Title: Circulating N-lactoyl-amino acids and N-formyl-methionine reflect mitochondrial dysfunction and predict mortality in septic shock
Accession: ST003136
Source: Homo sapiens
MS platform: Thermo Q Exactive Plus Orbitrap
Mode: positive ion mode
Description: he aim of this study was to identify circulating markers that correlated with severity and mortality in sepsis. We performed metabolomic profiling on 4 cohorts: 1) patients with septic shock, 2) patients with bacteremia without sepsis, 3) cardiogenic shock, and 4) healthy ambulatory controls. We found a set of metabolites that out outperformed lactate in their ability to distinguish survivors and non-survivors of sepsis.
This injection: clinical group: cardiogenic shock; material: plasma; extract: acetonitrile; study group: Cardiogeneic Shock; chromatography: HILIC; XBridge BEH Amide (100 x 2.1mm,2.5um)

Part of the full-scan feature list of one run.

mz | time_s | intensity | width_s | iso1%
346.999 | 260 | 3.3e4 | 5 | -
404.958 | 260 | 3.3e4 | 5 | -
263.139 | 261 | 2.4e5 | 7 | -
473.064 | 261 | 2.1e5 | 6 | -
764.877 | 261 | 1.6e5 | 6 | -
253.128 | 261 | 1.4e5 | 5 | -
270.155 | 261 | 1.3e5 | 5 | -
495.046 | 261 | 1.2e5 | 6 | -
769.832 | 261 | 1.0e5 | 7 | -
618.385 | 261 | 8.2e4 | 7 | 35
224.100 | 261 | 4.5e4 | 12 | -
747.850 | 261 | 4.1e4 | 5 | -
265.116 | 261 | 4.0e4 | 7 | -
164.074 | 261 | 3.8e4 | 6 | -
258.073 | 262 | 4.2e5 | 4 | -
159.149 | 262 | 4.1e5 | 11 | 9
142.086 | 262 | 3.5e5 | 7 | -
314.123 | 262 | 2.0e5 | 5 | -
264.082 | 262 | 1.1e5 | 4 | -
168.077 | 262 | 9.6e4 | 10 | -
98.071 | 262 | 9.3e4 | 23 | -
215.064 | 262 | 6.8e4 | 5 | -
337.175 | 262 | 6.7e4 | 7 | -
344.911 | 262 | 5.9e4 | 8 | -
606.348 | 262 | 5.1e4 | 5 | -
304.161 | 262 | 4.6e4 | 7 | -
381.105 | 262 | 4.5e4 | 6 | -
160.043 | 262 | 4.5e4 | 7 | -
358.087 | 262 | 4.4e4 | 7 | -
203.116 | 262 | 4.4e4 | 10 | -
244.968 | 262 | 4.3e4 | 7 | -
185.989 | 262 | 3.3e4 | 8 | -
88.076 | 264 | 5.7e5 | 10 | 6
413.017 | 264 | 3.4e5 | 7 | -
268.090 | 264 | 2.9e5 | 6 | -
209.102 | 264 | 1.7e5 | 4 | -
434.999 | 264 | 1.4e5 | 7 | -
202.108 | 264 | 8.8e4 | 8 | -
284.064 | 264 | 8.6e4 | 6 | -
492.958 | 264 | 6.3e4 | 5 | -
